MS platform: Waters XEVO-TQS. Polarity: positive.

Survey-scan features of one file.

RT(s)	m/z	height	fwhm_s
550	846.309	1.0e8	51
552	145.341	1.3e8	84
552	360.114	1.3e8	163
552	359.794	1.3e8	163
552	360.178	1.3e8	163
552	147.262	1.3e8	63
552	849.382	1.2e8	59
552	849.062	1.2e8	59
552	849.126	1.1e8	61
552	362.547	1.1e8	96
552	362.675	1.1e8	96
552	362.099	1.1e8	131
552	362.611	1.1e8	98
552	362.995	1.0e8	131
552	362.931	1.0e8	139
552	362.803	9.9e7	102
552	362.867	9.9e7	108
554	145.405	1.3e8	61
554	849.318	1.2e8	57
554	145.469	1.2e8	16
